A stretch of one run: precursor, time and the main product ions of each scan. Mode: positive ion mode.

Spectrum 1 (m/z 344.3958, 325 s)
308.2963 / 10000, 309.2943 / 6240, 278.2859 / 5688, 173.0793 / 5137, 270.9384 / 4954, 302.1529 / 4678, 302.0353 / 4404, 147.1117 / 4312, 111.1119 / 4128, 269.1498 / 3945, 306.2793 / 3853, 240.2303 / 3762, 148.9904 / 3669, 327.2048 / 3669

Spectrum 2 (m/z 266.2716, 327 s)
128.9893 / 10000, 139.0442 / 8505, 211.0967 / 5671, 242.8897 / 5371, 209.1009 / 4476, 171.9293 / 4329, 178.8753 / 2686, 218.9508 / 1493

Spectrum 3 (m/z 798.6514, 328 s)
794.7777 / 10000, 780.6880 / 8403, 773.7209 / 7246, 284.1839 / 6810, 796.4700 / 6810, 734.9618 / 6663, 151.1084 / 6374, 751.5935 / 6374, 685.3077 / 6232, 737.2237 / 6232, 753.8889 / 6232, 770.8235 / 6232, 81.0740 / 6085, 377.2847 / 6085

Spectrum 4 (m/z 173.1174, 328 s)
137.0618 / 10000, 150.0244 / 10000, 165.7941 / 8724, 147.9455 / 6359

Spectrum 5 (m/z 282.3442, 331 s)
103.0343 / 10000, 139.8925 / 9055, 243.1659 / 8116, 185.1296 / 7360, 167.1367 / 7171, 247.1692 / 6982, 223.1962 / 6415, 249.1785 / 6415, 226.1069 / 5662, 263.1931 / 5284, 250.1059 / 4905, 268.1063 / 3964, 214.1344 / 1887

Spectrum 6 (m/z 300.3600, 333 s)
282.2765 / 10000, 252.2658 / 2384, 283.2819 / 1962, 257.2503 / 1692, 139.0068 / 1654, 155.9902 / 1654, 255.0866 / 1654, 165.1645 / 1577, 259.0264 / 1538, 245.1402 / 1461, 264.2693 / 1423, 161.1161 / 1346, 265.1984 / 1346, 285.2718 / 1346

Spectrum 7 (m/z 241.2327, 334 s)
227.1492 / 10000, 174.9875 / 9540, 178.9552 / 8861, 142.0779 / 7949, 200.7699 / 7723, 184.1752 / 6361, 223.2081 / 6361, 154.0454 / 4318, 239.0936 / 3861, 194.0882 / 2500

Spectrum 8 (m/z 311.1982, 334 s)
142.9389 / 10000, 251.0697 / 10000, 309.1308 / 9104, 149.0560 / 6568, 160.8686 / 6568, 132.0012 / 6420, 110.9735 / 6268, 306.8820 / 5824, 160.9494 / 5672, 177.0519 / 5672, 235.1077 / 5672, 187.1684 / 5376, 296.2915 / 5376, 157.1154 / 5224

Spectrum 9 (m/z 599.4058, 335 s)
337.2672 / 10000, 312.1272 / 6953, 311.1267 / 6708, 413.2580 / 6222, 390.8580 / 6099, 529.1635 / 5854, 142.9377 / 5490, 237.1348 / 5368, 579.9279 / 5245, 246.9816 / 5123, 302.0734 / 5123, 454.2513 / 5123, 449.2272 / 5000, 155.1042 / 4877

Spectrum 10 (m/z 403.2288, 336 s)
380.1267 / 10000, 401.7107 / 6382, 306.1191 / 5957, 364.1561 / 5640, 362.1124 / 5215, 139.9867 / 5107, 193.9192 / 5107, 237.1497 / 5107, 227.1013 / 4893, 136.9220 / 4788, 311.1227 / 4788, 339.1077 / 4788, 177.9213 / 4680, 346.1586 / 4363

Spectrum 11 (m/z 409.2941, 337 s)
366.1677 / 10000, 102.9819 / 9675, 182.1342 / 9017, 407.2011 / 8685, 142.9378 / 8031, 407.2792 / 8031, 359.2747 / 7706, 107.0536 / 7377, 351.3833 / 7377, 349.1936 / 7048, 323.1255 / 6886, 371.2184 / 6886, 406.2421 / 6719, 251.0162 / 6395

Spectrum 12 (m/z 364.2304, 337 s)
323.1230 / 10000, 346.1403 / 5464, 305.1235 / 5093, 362.1883 / 5000, 123.0837 / 3889, 361.2687 / 3889, 206.1452 / 3333, 341.1387 / 3333, 321.1470 / 3240, 272.8315 / 3147, 305.1627 / 2871, 252.1398 / 2778, 343.2441 / 2778, 349.8818 / 2778

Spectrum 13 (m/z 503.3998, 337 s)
261.1475 / 10000, 379.1190 / 8890, 337.1155 / 8413, 102.0692 / 7774, 440.1602 / 7619, 119.0859 / 7458, 261.1153 / 6981, 313.1390 / 6510, 192.9424 / 6190, 277.1341 / 6032, 415.2345 / 5713, 492.2793 / 5713, 120.9474 / 5555, 467.2994 / 5555

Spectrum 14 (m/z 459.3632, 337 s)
199.1731 / 10000, 375.6556 / 6667, 213.0905 / 6089, 455.4864 / 5517, 333.2033 / 5056, 395.7354 / 4942, 397.2291 / 4942, 414.1243 / 4942, 330.2389 / 4483, 371.2338 / 4253, 397.1577 / 4022, 457.2376 / 4022, 457.4249 / 4022, 301.1682 / 3792

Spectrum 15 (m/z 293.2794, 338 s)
160.1329 / 10000, 257.9739 / 2637, 281.3133 / 2410, 262.9221 / 2318, 142.1254 / 2136, 275.0974 / 2136, 160.1603 / 2000, 291.2138 / 2000, 237.1685 / 1818, 114.0974 / 1682, 161.1287 / 1637, 231.1825 / 1637, 184.1158 / 1591, 274.2235 / 1591

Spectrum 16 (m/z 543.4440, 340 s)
541.3346 / 10000, 369.2275 / 8157, 541.6957 / 8025, 543.4430 / 7240, 166.0247 / 7107, 480.4795 / 6975, 140.1162 / 6582, 371.2221 / 6450, 396.2263 / 6450, 520.6253 / 6450, 188.1060 / 6054, 341.9439 / 5921, 316.0222 / 5529, 405.0276 / 5397

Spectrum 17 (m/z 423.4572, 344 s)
320.2948 / 10000, 408.7567 / 4224, 339.1939 / 3479, 119.0838 / 3044, 313.2097 / 2981, 383.2798 / 2981, 199.1691 / 2795, 169.1079 / 2732, 364.2438 / 2610, 331.1834 / 2546, 357.2110 / 2484, 330.1342 / 2236, 321.2973 / 2174, 395.9930 / 2112

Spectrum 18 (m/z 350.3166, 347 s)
140.0367 / 10000, 191.1116 / 2539, 299.0070 / 2383, 267.1657 / 2280, 333.8901 / 2020, 227.1824 / 1969, 307.2692 / 1969, 121.0284 / 1761, 291.1935 / 1710, 138.1285 / 1606, 348.2648 / 1140, 275.1205 / 829, 310.9283 / 725

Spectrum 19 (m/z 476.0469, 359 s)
393.1945 / 10000, 474.2675 / 9864, 351.1258 / 9596, 221.1196 / 7976, 440.9288 / 7839, 474.3152 / 7703, 111.0596 / 7163, 210.0806 / 7163, 214.1259 / 7163, 218.9010 / 7163, 243.2064 / 7027, 265.1370 / 7027, 473.8300 / 7027, 353.1685 / 6759

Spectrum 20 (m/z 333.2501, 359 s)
253.2126 / 10000, 254.2139 / 4524, 231.9668 / 2190, 243.1766 / 2047, 331.2557 / 2000, 291.9987 / 1904, 268.1976 / 1714, 310.9318 / 1523, 290.1520 / 905, 170.1418 / 571, 238.0765 / 571, 313.1743 / 524

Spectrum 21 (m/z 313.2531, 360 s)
91.0579 / 10000, 255.2265 / 10000, 313.2510 / 9072, 223.0804 / 8887, 295.2240 / 8887, 206.1110 / 8706, 208.0695 / 8149, 161.0909 / 7778, 231.2037 / 7222, 249.2288 / 6665, 232.0577 / 6113, 116.0719 / 5742

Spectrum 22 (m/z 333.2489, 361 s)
253.2158 / 10000, 331.2036 / 3252, 254.2128 / 3130, 282.1216 / 2822, 215.9319 / 2639, 221.2268 / 2639, 235.0285 / 2639, 255.2169 / 2576, 331.0891 / 2515, 313.1781 / 2147, 297.1828 / 1902

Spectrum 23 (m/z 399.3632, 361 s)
296.2981 / 10000, 357.1523 / 9222, 132.1062 / 6442, 178.1179 / 6001, 383.1394 / 5554, 397.2687 / 5554, 140.1563 / 5000, 384.2034 / 4777, 355.1589 / 4666, 292.8426 / 4553, 356.1522 / 4553, 308.9526 / 4443, 312.9032 / 4443, 301.1336 / 4222

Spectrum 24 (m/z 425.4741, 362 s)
322.3102 / 10000, 323.3147 / 5386, 222.9526 / 1222, 307.2796 / 1177, 335.1419 / 1177, 357.0680 / 1131, 337.1228 / 1108, 320.2918 / 1086, 355.1526 / 1063, 409.2675 / 1063, 324.3199 / 1018, 297.7697 / 995, 236.1615 / 973, 245.2430 / 973

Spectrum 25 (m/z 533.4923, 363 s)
531.3625 / 10000, 441.1919 / 9768, 450.6709 / 6091, 409.1588 / 5631, 439.8221 / 5404, 243.1660 / 5288, 442.6684 / 5172, 448.1821 / 5172, 426.2416 / 5056, 105.0701 / 4942, 146.1192 / 4942, 405.1079 / 4826, 291.1935 / 4712, 319.1533 / 4712

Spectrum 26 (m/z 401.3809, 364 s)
260.1836 / 10000, 111.0846 / 9153, 281.2097 / 8811, 257.9769 / 8648, 243.1224 / 8306, 307.1469 / 8306, 158.0145 / 8135, 283.2639 / 8135, 358.1890 / 7794, 78.8977 / 7459, 95.0868 / 7459, 296.2880 / 7459, 142.1063 / 7288, 297.2958 / 7288

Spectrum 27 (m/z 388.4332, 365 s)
283.2586 / 10000, 386.2690 / 7281, 349.1318 / 6571, 179.1469 / 6425, 349.0670 / 6143, 277.9327 / 5856, 97.1036 / 5710, 187.1221 / 5710, 339.1642 / 5710, 353.1570 / 5569, 235.2449 / 5000, 329.2054 / 4713, 363.1847 / 4713, 371.2259 / 4713

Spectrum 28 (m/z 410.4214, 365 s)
335.0980 / 10000, 363.1733 / 9801, 337.2687 / 9021, 347.6780 / 8826, 369.9886 / 8826, 108.0543 / 8627, 198.1256 / 8627, 273.1075 / 8627, 389.1801 / 8432, 139.0278 / 8042, 135.0006 / 7647, 288.8992 / 7452, 347.1959 / 7452, 347.9675 / 6863

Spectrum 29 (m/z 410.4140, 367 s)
277.9594 / 10000, 371.1499 / 7123, 136.1177 / 6575, 332.1108 / 6575, 405.1639 / 6303, 181.1178 / 6027, 132.1062 / 5889, 259.1192 / 5755, 328.1522 / 5755, 395.2408 / 5755, 335.1091 / 5479, 95.0907 / 5341, 255.2010 / 5341, 407.9843 / 5207

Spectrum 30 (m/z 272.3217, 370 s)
254.2464 / 10000, 211.2097 / 5281, 178.9235 / 5058, 119.9429 / 4945, 208.1384 / 4945, 125.1296 / 4832, 255.2307 / 4496, 158.9615 / 4383, 120.9737 / 4157, 231.1009 / 4157, 116.1126 / 4047, 270.1858 / 3934, 206.2282 / 562

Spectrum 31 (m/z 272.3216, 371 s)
255.2379 / 10000, 159.0618 / 7186, 249.1566 / 6877, 148.1078 / 6717, 256.2256 / 6092, 218.1920 / 5937, 118.0308 / 5467, 158.9565 / 5157, 118.0697 / 4845, 270.2185 / 2188, 124.0946 / 1563

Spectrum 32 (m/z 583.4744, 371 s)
581.3609 / 10000, 234.1538 / 2881, 581.3212 / 2881, 567.8214 / 2754, 558.3031 / 2585, 487.2155 / 2542, 279.0054 / 2500, 581.2708 / 2500, 580.2398 / 2373, 580.8647 / 2246, 500.9212 / 2119, 553.3447 / 2119, 319.0076 / 2076, 138.8356 / 1949

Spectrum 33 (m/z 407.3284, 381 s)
227.2038 / 10000, 118.9490 / 7284, 270.9875 / 7284, 155.0967 / 7162, 405.2559 / 6297, 381.8900 / 6171, 339.1664 / 5923, 360.8829 / 5923, 263.2351 / 5432, 351.0773 / 5061, 331.1758 / 4568, 376.6858 / 4568, 349.0298 / 4444, 396.2460 / 4444

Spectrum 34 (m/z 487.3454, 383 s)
485.3083 / 10000, 442.1923 / 8753, 383.2928 / 8054, 435.8581 / 8054, 363.2604 / 7778, 365.1423 / 7642, 338.0840 / 7501, 395.2365 / 7225, 485.7272 / 7225, 453.2752 / 7084, 387.1767 / 6943, 424.1729 / 6943, 273.9729 / 6807, 454.7812 / 6807

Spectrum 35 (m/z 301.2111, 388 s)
95.0886 / 10000, 107.0722 / 10000, 125.1316 / 8776, 125.0916 / 8571, 227.0171 / 8365, 156.1664 / 7959, 137.1339 / 7753, 139.1098 / 6941, 299.2095 / 6329, 262.0449 / 6123, 258.9875 / 5715, 226.0318 / 4897, 298.9480 / 4491, 255.9768 / 4285

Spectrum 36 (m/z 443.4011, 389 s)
441.2659 / 10000, 441.7731 / 4302, 333.1166 / 2798, 329.1689 / 2642, 202.9577 / 2488, 327.7986 / 2125, 347.1622 / 2125, 315.0781 / 2073, 405.3115 / 2073, 333.0948 / 2021, 350.8831 / 2021, 367.2301 / 2021, 437.9206 / 2021, 333.1035 / 1969

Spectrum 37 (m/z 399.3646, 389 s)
397.7362 / 10000, 397.2376 / 4923, 313.1843 / 4769, 99.0503 / 4538, 277.2231 / 4383, 301.1435 / 4001, 226.8522 / 3847, 231.0975 / 3693, 114.8743 / 3616, 200.9698 / 3539, 338.2704 / 3462, 399.3648 / 3385, 258.2068 / 3231, 351.0397 / 3231

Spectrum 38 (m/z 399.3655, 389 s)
223.0565 / 10000, 381.2915 / 9617, 309.2814 / 9039, 399.3610 / 8848, 247.0160 / 8078, 397.1775 / 8078, 397.2740 / 8078, 397.2369 / 7883, 265.1400 / 7113, 375.2931 / 7113, 263.1932 / 6922, 357.1544 / 6922, 361.3216 / 6922, 271.1546 / 6730

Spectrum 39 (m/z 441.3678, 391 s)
227.2004 / 10000, 265.1045 / 7974, 199.0988 / 7701, 340.3197 / 7433, 126.0595 / 7160, 353.2087 / 6892, 284.9124 / 6625, 324.3326 / 6625, 113.1304 / 6488, 299.0896 / 6352, 265.1628 / 6215, 303.2262 / 6084, 316.0612 / 5811, 336.1809 / 5541

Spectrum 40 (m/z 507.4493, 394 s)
475.2815 / 10000, 155.1017 / 8519, 505.3200 / 7301, 142.0612 / 7167, 93.8761 / 6894, 426.3029 / 6759, 127.0375 / 6218, 498.1635 / 6218, 412.7079 / 6083, 353.2878 / 5949, 461.3266 / 5815, 464.7990 / 5273, 505.8224 / 5273, 145.8498 / 5139

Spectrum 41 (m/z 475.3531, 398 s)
270.9712 / 10000, 473.2786 / 6419, 472.8255 / 6296, 366.4228 / 6174, 438.0962 / 6174, 383.2913 / 5802, 392.1850 / 5802, 135.0011 / 5680, 338.2343 / 5308, 376.7439 / 5186, 296.9565 / 5063, 424.7640 / 5063, 469.2326 / 5063, 332.2233 / 4814

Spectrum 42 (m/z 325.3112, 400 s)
249.9550 / 10000, 238.2699 / 9794, 308.9456 / 9794, 79.0940 / 8773, 202.0491 / 8773, 285.2735 / 8366, 301.1302 / 8366, 259.9367 / 8160, 323.1505 / 7959, 310.3111 / 7753, 284.3182 / 7552, 267.2600 / 7345, 323.2510 / 6732, 214.9885 / 6531

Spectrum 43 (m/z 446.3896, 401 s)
444.3277 / 10000, 436.2449 / 7997, 327.9792 / 7691, 408.2296 / 7691, 429.2992 / 7537, 425.2849 / 7231, 141.9855 / 7078, 237.9598 / 6921, 435.2854 / 6461, 443.2714 / 6461, 129.0504 / 6308, 398.3442 / 6308, 387.2123 / 6155, 401.1648 / 6155

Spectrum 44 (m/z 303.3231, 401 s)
211.2080 / 10000, 249.1126 / 7778, 133.9789 / 4778, 301.1267 / 4221, 186.0920 / 4111, 243.0946 / 4111, 159.0969 / 3999, 229.2202 / 3999, 286.2405 / 3999, 185.0458 / 3889, 260.1645 / 3777, 111.1162 / 2778

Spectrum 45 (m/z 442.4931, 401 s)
81.0883 / 10000, 309.3094 / 10000, 315.1704 / 8916, 315.0150 / 8480, 383.1744 / 8480, 309.2779 / 8044, 323.1004 / 8044, 355.8621 / 7607, 275.1205 / 7175, 391.3422 / 7175, 122.0396 / 6956, 228.8860 / 6956, 397.8956 / 6742, 345.2672 / 6524

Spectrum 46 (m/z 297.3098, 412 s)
214.9243 / 10000, 257.2430 / 9808, 203.0801 / 9623, 193.1027 / 9246, 183.0267 / 7737, 175.1087 / 6982, 237.9168 / 6790, 277.2168 / 6228, 280.9030 / 5847, 163.1454 / 5093, 236.2287 / 943

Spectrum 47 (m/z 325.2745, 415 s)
267.1918 / 10000, 325.2788 / 9786, 125.0963 / 9366, 275.7382 / 8939, 285.2754 / 8939, 167.0366 / 8298, 286.2794 / 8298, 233.1867 / 7870, 98.9832 / 7450, 267.2666 / 7450, 207.9950 / 7236, 323.3009 / 7023, 201.0634 / 5744, 244.2502 / 5320

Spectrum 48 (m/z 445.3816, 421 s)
443.3318 / 10000, 442.8086 / 2460, 247.0192 / 1845, 424.3417 / 1748, 255.2328 / 1651, 442.2666 / 1521, 283.2389 / 1457, 353.2170 / 1457, 443.7617 / 1457, 383.2251 / 1424, 387.1223 / 1424, 371.3680 / 1392, 387.3102 / 1392, 409.2675 / 1392

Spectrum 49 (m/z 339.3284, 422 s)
337.1118 / 10000, 189.0488 / 9670, 305.8793 / 9341, 277.0548 / 7704, 270.9813 / 7050, 246.2039 / 6559, 335.2041 / 6391, 337.2874 / 6229, 312.1401 / 5575, 184.9918 / 5246, 241.1566 / 5246, 252.0862 / 5246, 295.1354 / 5081, 158.0197 / 4754

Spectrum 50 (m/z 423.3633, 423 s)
245.0656 / 10000, 138.9577 / 9830, 421.2490 / 8965, 115.0453 / 8795, 420.2817 / 8795, 268.7553 / 8104, 401.7591 / 7417, 135.0035 / 7243, 391.3268 / 7243, 420.7591 / 7070, 328.1236 / 6900, 368.2459 / 6900, 390.3394 / 6900, 421.7515 / 6900

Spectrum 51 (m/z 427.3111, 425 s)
425.2832 / 10000, 388.4311 / 5997, 158.9791 / 5788, 142.9369 / 5472, 288.9468 / 5156, 367.6886 / 5156, 276.7898 / 4736, 348.2587 / 4736, 149.0464 / 4629, 391.2046 / 4629, 425.2113 / 4525, 359.0334 / 4313, 383.6694 / 4209, 144.9095 / 3893

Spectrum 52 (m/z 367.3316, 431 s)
365.2659 / 10000, 119.1032 / 8207, 208.0462 / 7463, 325.2284 / 5968, 280.2998 / 5670, 285.1878 / 5372, 303.1466 / 5223, 365.1236 / 4926, 365.1766 / 4926, 325.1961 / 4327, 273.2491 / 4178, 212.2404 / 2537, 258.8471 / 1045

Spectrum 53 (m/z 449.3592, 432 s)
369.2936 / 10000, 370.2993 / 6953, 447.2668 / 5000, 369.3405 / 2927, 255.2328 / 2317, 277.1937 / 2114, 408.2337 / 1870, 263.2320 / 1830, 344.1368 / 1666, 410.2261 / 1666, 433.3155 / 1666, 378.3291 / 1626, 403.0002 / 1544, 371.3105 / 1423

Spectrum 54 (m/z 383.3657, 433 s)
226.7447 / 10000, 381.2956 / 7702, 345.8738 / 7047, 381.1984 / 6721, 191.8385 / 6391, 239.2046 / 6228, 270.1531 / 6065, 379.3321 / 6065, 381.3306 / 6065, 133.8799 / 5079, 351.1857 / 4754, 314.1116 / 4426, 262.0872 / 3770, 379.3864 / 3605

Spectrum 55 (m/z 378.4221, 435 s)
346.9626 / 10000, 86.9139 / 8435, 226.2237 / 8122, 227.9928 / 8122, 261.1797 / 7655, 307.2343 / 6875, 341.1939 / 6875, 267.1136 / 5936, 278.8160 / 5623, 202.0181 / 5310, 227.9658 / 5156, 325.0281 / 4687, 360.8680 / 4687, 272.9762 / 4531

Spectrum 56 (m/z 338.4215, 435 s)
321.3233 / 10000, 153.1233 / 9620, 139.1124 / 9430, 135.1121 / 8866, 265.9994 / 8866, 296.2506 / 8676, 268.1064 / 8112, 321.2754 / 7922, 134.9988 / 7168, 269.2479 / 7168, 322.3160 / 6978, 301.8903 / 6603, 167.0725 / 6413, 272.9400 / 6223

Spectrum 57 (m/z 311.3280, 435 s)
135.0462 / 10000, 231.0706 / 9567, 309.1310 / 9567, 268.1162 / 9353, 244.9066 / 8700, 294.9096 / 8700, 161.0959 / 7613, 235.1780 / 7613, 293.2820 / 7393, 266.1389 / 7173, 111.1141 / 6740, 231.0343 / 6740, 142.9378 / 6306, 308.9142 / 5000

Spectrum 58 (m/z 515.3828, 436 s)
142.9374 / 10000, 351.1966 / 8066, 280.1030 / 6364, 239.8819 / 6136, 431.2842 / 6136, 157.0854 / 5793, 192.0341 / 5682, 233.1439 / 5682, 515.3856 / 5455, 281.9810 / 5227, 463.3032 / 5227, 188.0977 / 5112, 513.3504 / 5000, 423.2764 / 4773

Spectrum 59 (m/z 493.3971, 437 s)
413.3227 / 10000, 414.3302 / 4529, 133.0844 / 1283, 166.0888 / 1235, 170.9576 / 1211, 149.1459 / 1187, 383.4663 / 1187, 210.1150 / 1162, 409.6819 / 1066, 203.1479 / 1017, 415.3437 / 1017, 362.9572 / 992, 407.9359 / 969, 372.7647 / 944

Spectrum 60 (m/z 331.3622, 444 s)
313.2750 / 10000, 239.2370 / 6318, 287.1942 / 3125, 309.1837 / 3125, 240.2452 / 2917, 163.1481 / 2847, 119.8646 / 2778, 313.3083 / 2778, 95.0830 / 2708, 241.2339 / 2708, 223.0894 / 2639, 314.2670 / 2639, 231.1161 / 2568, 165.1646 / 2430

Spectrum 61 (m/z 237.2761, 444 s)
193.0670 / 10000, 107.0866 / 8660, 149.1315 / 8081, 221.2122 / 6539, 157.9747 / 5771, 219.2103 / 5579, 125.1341 / 5387

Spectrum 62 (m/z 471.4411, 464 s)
469.9094 / 10000, 265.9616 / 9235, 235.1839 / 8846, 403.8992 / 8846, 175.1086 / 8464, 301.0886 / 8464, 401.1806 / 8464, 225.2281 / 8082, 327.2840 / 8082, 469.3382 / 7887, 463.8902 / 7693, 456.3359 / 7505, 441.2460 / 7310, 133.0890 / 6734

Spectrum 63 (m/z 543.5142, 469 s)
270.9811 / 10000, 267.2665 / 9712, 541.9692 / 8716, 109.0993 / 7427, 540.3288 / 7144, 408.2578 / 7002, 463.4234 / 6714, 438.2628 / 6431, 476.3322 / 6431, 211.0969 / 6284, 516.8279 / 6284, 124.9916 / 6001, 533.6174 / 5860, 405.1559 / 5427

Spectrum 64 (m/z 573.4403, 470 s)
535.3373 / 10000, 177.1181 / 7616, 571.3306 / 7526, 570.5328 / 6975, 556.8512 / 6423, 107.0268 / 5324, 142.9388 / 5049, 319.1782 / 4680, 493.4012 / 4497, 353.3517 / 4221, 493.3482 / 4221, 571.5419 / 4221, 312.2997 / 4130, 515.3995 / 4130

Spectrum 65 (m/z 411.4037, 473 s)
353.2799 / 10000, 395.3634 / 9201, 321.3716 / 9001, 371.8243 / 8801, 370.2721 / 8201, 134.9988 / 7602, 346.1439 / 7202, 299.2341 / 7002, 380.2510 / 6603, 396.2699 / 6603, 337.2725 / 6403, 409.2151 / 5400, 231.1250 / 5000, 409.6821 / 4600

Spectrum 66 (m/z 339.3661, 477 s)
135.0011 / 10000, 247.2476 / 8181, 203.0176 / 8003, 211.0998 / 7637, 259.9142 / 7454, 306.8647 / 6545, 337.0994 / 5274

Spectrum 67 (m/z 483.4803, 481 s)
481.3546 / 10000, 189.1118 / 8155, 123.1213 / 6116, 452.3075 / 5338, 279.1685 / 4659, 336.7980 / 4563, 415.9163 / 4563, 359.2411 / 4271, 219.7616 / 4173, 381.2881 / 4173, 435.0036 / 3979, 481.8034 / 3979, 441.3302 / 3884, 481.2599 / 3785

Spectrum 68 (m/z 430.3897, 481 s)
226.9483 / 10000, 296.9945 / 7020, 387.2787 / 6783, 427.1956 / 6667, 308.6697 / 6192, 158.9654 / 5949, 428.3849 / 5833, 428.3043 / 5712, 280.9600 / 5356, 265.2473 / 5237, 427.2655 / 5237, 430.3887 / 5119, 325.3471 / 4881, 331.1800 / 4523

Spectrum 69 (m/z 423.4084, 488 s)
252.8797 / 10000, 385.2325 / 8360, 421.2774 / 8360, 277.0745 / 7540, 300.1057 / 7050, 353.2545 / 6558, 140.1281 / 5410, 242.9241 / 5410, 352.8956 / 5083, 381.2956 / 4755, 172.9433 / 4590, 307.2169 / 984

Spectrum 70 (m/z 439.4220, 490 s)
432.2187 / 10000, 167.0132 / 9451, 373.2451 / 8003, 207.1033 / 7454, 381.2953 / 7275, 375.2467 / 6911, 437.3092 / 6911, 301.8936 / 6726, 360.7279 / 6726, 291.2273 / 6544, 288.9195 / 6362, 437.2267 / 6362, 301.0989 / 5999, 437.3425 / 5635

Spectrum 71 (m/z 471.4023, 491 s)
469.2518 / 10000, 469.3875 / 8414, 311.6619 / 7192, 460.7714 / 5975, 182.0213 / 5732, 135.0019 / 5364, 471.3958 / 5364, 349.2530 / 5121, 129.9924 / 5000, 393.7271 / 5000, 406.9360 / 5000, 237.9812 / 4510, 466.0441 / 4389, 297.2685 / 4268

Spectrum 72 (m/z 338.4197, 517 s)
303.3046 / 10000, 321.3128 / 9860, 134.9994 / 8728, 170.1518 / 6730, 304.3072 / 5465, 209.2595 / 4797, 270.9776 / 4532, 219.2092 / 4266, 128.1052 / 3798, 98.1003 / 3732, 268.2610 / 3466, 111.1230 / 3332, 139.1453 / 3332, 198.1890 / 3265

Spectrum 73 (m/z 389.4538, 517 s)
255.2673 / 10000, 197.2310 / 8115, 127.1495 / 4971, 313.3082 / 4399, 149.0246 / 2971, 141.1642 / 2742, 316.0756 / 2629, 128.1502 / 2343, 213.2243 / 2285, 118.9731 / 2172, 275.1570 / 2172, 113.1325 / 2114, 155.1837 / 2114, 117.0858 / 2000

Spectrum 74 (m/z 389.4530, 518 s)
313.3132 / 10000, 255.2663 / 3826, 256.2704 / 3552, 243.1008 / 2952, 127.1520 / 2842, 175.1366 / 2842, 213.2300 / 2842, 279.1616 / 2788, 141.1628 / 2622, 140.1469 / 2295, 387.0836 / 2295, 116.8642 / 2240, 361.0532 / 2240, 197.2275 / 2131

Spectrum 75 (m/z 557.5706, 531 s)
270.9944 / 10000, 555.3970 / 8603, 554.3549 / 6629, 223.0389 / 6397, 491.9309 / 6164, 531.3221 / 6047, 395.4626 / 5815, 413.7198 / 5815, 496.2520 / 5698, 488.2924 / 5582, 394.2449 / 5466, 271.9845 / 5233, 502.2361 / 5000, 512.6706 / 5000

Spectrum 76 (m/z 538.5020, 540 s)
265.9617 / 10000, 513.2789 / 8926, 493.6579 / 8309, 469.9248 / 8000, 536.8123 / 7383, 371.2301 / 7228, 184.8916 / 6926, 469.8149 / 6463, 535.2967 / 6463, 261.0126 / 6154, 458.9456 / 6154, 158.9672 / 6000, 386.9815 / 5846, 536.0289 / 5846

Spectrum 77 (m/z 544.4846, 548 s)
270.9783 / 10000, 135.0013 / 7293, 406.9579 / 6097, 474.9420 / 4793, 542.6329 / 2970, 362.9279 / 2917, 542.8323 / 2813, 158.9643 / 2657, 542.0723 / 2657, 542.4113 / 2657, 395.1467 / 2605, 137.0039 / 2553, 542.6885 / 2448, 411.1140 / 2345

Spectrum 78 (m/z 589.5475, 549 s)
586.8765 / 10000, 587.5346 / 8999, 554.3854 / 7442, 587.6214 / 6665, 544.9111 / 6441, 253.1460 / 6221, 379.9105 / 6221, 562.7275 / 6221, 135.0077 / 5776, 565.0049 / 5664, 348.9676 / 5552, 587.9370 / 5220, 586.3688 / 5108, 575.3815 / 5000

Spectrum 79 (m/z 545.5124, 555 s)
135.0252 / 10000, 271.0231 / 8249, 475.0289 / 7419, 543.4807 / 6331, 473.3766 / 5248, 510.4474 / 5248, 233.1579 / 4416, 203.8397 / 4251, 430.9930 / 4251, 301.7739 / 4000, 407.0263 / 3833, 543.5579 / 3667, 220.2105 / 3500, 521.3716 / 3500

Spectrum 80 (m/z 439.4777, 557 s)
437.2268 / 10000, 305.7676 / 5353, 120.1478 / 5253, 304.0027 / 5253, 283.7849 / 4647, 358.7505 / 4647, 158.9614 / 4343, 270.0221 / 3838, 141.8124 / 3535, 239.8819 / 3535, 291.2409 / 3535, 437.2719 / 3132, 278.8192 / 2928, 217.1088 / 2828

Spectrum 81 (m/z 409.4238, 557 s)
270.9786 / 10000, 135.0000 / 7905, 407.1207 / 7905, 407.1768 / 6776, 245.0591 / 6454, 297.0044 / 5968, 243.9360 / 5810, 365.8858 / 5810, 387.0712 / 5810, 296.9427 / 5161, 255.0166 / 5000, 371.1570 / 4517, 273.8644 / 1935, 365.9125 / 1129

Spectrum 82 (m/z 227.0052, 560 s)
158.9600 / 10000, 204.9630 / 4194, 90.9770 / 3708, 183.9558 / 3628, 170.0997 / 3547, 200.1153 / 3547, 182.0931 / 3467, 161.9629 / 3386, 143.9577 / 3064, 170.0738 / 2903, 185.1018 / 2822, 188.1488 / 2661, 116.9550 / 2258, 163.1933 / 2178

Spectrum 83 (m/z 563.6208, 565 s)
362.9186 / 10000, 226.9508 / 6377, 313.3074 / 4497, 430.9127 / 4148, 158.9624 / 3362, 294.9466 / 2271, 474.9414 / 2271, 430.9521 / 2096, 448.4034 / 2096, 310.2325 / 1965, 561.2899 / 1965, 229.9639 / 1921, 175.1316 / 1877, 314.3206 / 1877

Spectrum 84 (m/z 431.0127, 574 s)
226.9497 / 10000, 158.9644 / 2365, 362.9248 / 2057, 429.2308 / 1980, 375.2018 / 1234, 295.0950 / 1208, 363.9414 / 1208, 94.8971 / 1157, 294.9548 / 1131, 416.3270 / 1131, 225.2826 / 1105, 429.2953 / 1105, 428.3044 / 1054, 428.3363 / 1054

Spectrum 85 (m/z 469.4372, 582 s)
283.0057 / 10000, 336.9229 / 8929, 337.8476 / 7857, 466.3035 / 7857, 247.0169 / 7681, 200.9596 / 7500, 226.9509 / 7500, 159.9670 / 7324, 311.2661 / 7324, 157.8726 / 7143, 434.2579 / 7143, 467.3267 / 6786, 329.1705 / 6253, 401.9436 / 6253

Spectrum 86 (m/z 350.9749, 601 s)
349.1808 / 10000, 144.0655 / 4951, 265.0855 / 3713, 285.9904 / 3523, 333.0949 / 3333, 120.8513 / 3047, 348.1947 / 2856, 145.9631 / 2666, 270.2222 / 2666, 284.7382 / 2095, 346.3778 / 1619

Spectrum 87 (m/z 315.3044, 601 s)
255.0585 / 10000, 213.8235 / 9374, 273.8716 / 9374, 76.9012 / 8540, 106.0372 / 7711

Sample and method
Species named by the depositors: Homo sapiens
MS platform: maXis
Preparation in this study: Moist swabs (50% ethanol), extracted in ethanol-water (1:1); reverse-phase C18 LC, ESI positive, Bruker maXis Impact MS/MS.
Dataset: 3D molecular analysis of skin surface -man -Woman. MS/MS Data
MassIVE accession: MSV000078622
